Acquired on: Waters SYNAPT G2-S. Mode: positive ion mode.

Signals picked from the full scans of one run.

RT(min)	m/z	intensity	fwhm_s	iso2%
7.75	711.431	7.3e2	12	-
7.75	346.326	7.3e2	10	-
7.75	447.274	6.7e2	33	-
7.76	212.971	1.1e3	33	-
7.76	253.998	8.0e2	30	-
7.76	343.247	7.6e2	7	-
7.76	435.149	5.4e2	10	-
7.76	199.170	4.7e2	8	-
7.79	535.326	1.1e3	22	-
7.79	519.344	1.1e3	14	-
7.79	549.916	1.0e3	45	-
7.79	324.175	9.9e2	41	-
7.79	491.299	9.6e2	17	-
7.79	623.379	9.4e2	18	-
7.79	359.171	8.9e2	11	-
7.79	245.227	8.9e2	76	-
7.79	300.290	8.6e2	27	-
7.79	550.342	8.1e2	13	-
7.79	628.388	7.6e2	6	-
7.79	308.271	5.0e2	12	-
7.79	309.290	4.3e2	18	-
7.81	1045.669	1.2e3	22	-
7.81	370.333	1.0e3	49	-
7.81	541.400	1.0e3	21	-
7.81	437.234	7.1e2	37	-
7.81	594.370	6.9e2	26	-
7.81	320.227	5.4e2	8	-
7.81	290.213	5.2e2	10	-
7.81	799.482	5.1e2	8	-
7.83	497.369	1.1e3	29	-
7.83	579.352	1.1e3	15	-
7.83	366.294	1.1e3	13	-
7.83	284.266	9.8e2	12	-
7.83	329.252	8.7e2	35	-
7.83	607.394	7.7e2	18	-
7.83	563.367	7.5e2	10	-
7.83	265.217	7.4e2	7	-
7.83	250.039	6.0e2	10	-
7.83	218.158	6.0e2	21	-
7.83	634.446	5.8e2	19	-
7.84	268.001	7.0e2	22	-
7.84	123.965	4.9e2	14	-
7.86	662.497	1.1e3	25	-
7.86	441.315	7.8e2	10	-
7.86	474.993	6.2e2	10	-
7.86	239.201	6.0e2	13	-
7.86	287.990	5.4e2	10	-
7.86	320.296	5.1e2	11	-
7.88	313.223	1.2e3	40	-
7.88	462.933	8.9e2	12	-
7.88	760.542	8.7e2	22	-
7.88	269.215	6.5e2	13	-
7.88	399.248	6.0e2	6	-
7.88	569.927	5.9e2	14	-
7.88	584.360	5.2e2	23	-
7.90	530.408	9.3e2	8	-
7.90	614.454	6.5e2	4	-
7.91	446.320	8.9e2	29	-
7.91	614.485	8.5e2	15	-
7.91	402.292	8.3e2	32	-
7.91	486.392	8.1e2	27	-
7.91	1097.820	6.4e2	36	-
7.91	502.374	5.9e2	14	-
7.91	461.112	4.6e2	11	-
7.93	531.404	9.9e2	14	-
7.93	484.841	9.6e2	29	-
7.93	273.243	8.2e2	9	-
7.93	417.105	7.9e2	14	-
7.93	291.286	7.9e2	44	-
7.93	522.376	7.4e2	6	-
7.93	351.302	5.8e2	11	-
7.93	237.222	4.8e2	8	-
7.95	769.472	9.6e2	26	-
7.95	813.499	8.9e2	22	-
7.95	279.280	8.4e2	32	-
7.95	716.515	8.2e2	27	-
7.95	369.198	6.0e2	9	-
7.95	901.551	5.5e2	14	-
7.95	248.060	5.0e2	17	-
7.96	336.285	1.2e3	48	-
7.96	212.238	1.0e3	4	-
7.96	665.447	9.5e2	13	-
7.96	270.317	7.8e2	22	-
7.96	167.020	5.4e2	7	-
7.96	135.117	5.3e2	18	-
7.98	337.236	8.1e2	17	-
7.98	506.854	7.1e2	14	-
7.98	145.123	6.5e2	20	-
7.98	482.406	6.2e2	9	-
7.98	292.264	5.6e2	9	-
7.98	528.867	5.5e2	17	-
8.00	493.855	9.9e2	19	-
8.00	969.679	8.4e2	26	-
8.00	599.438	8.3e2	35	-
8.00	693.420	7.5e2	15	-
8.00	490.346	7.1e2	20	-
8.00	473.162	6.6e2	8	-
8.00	1013.704	6.0e2	9	-
8.02	625.433	1.0e3	10	-
8.02	105.071	9.3e2	26	-
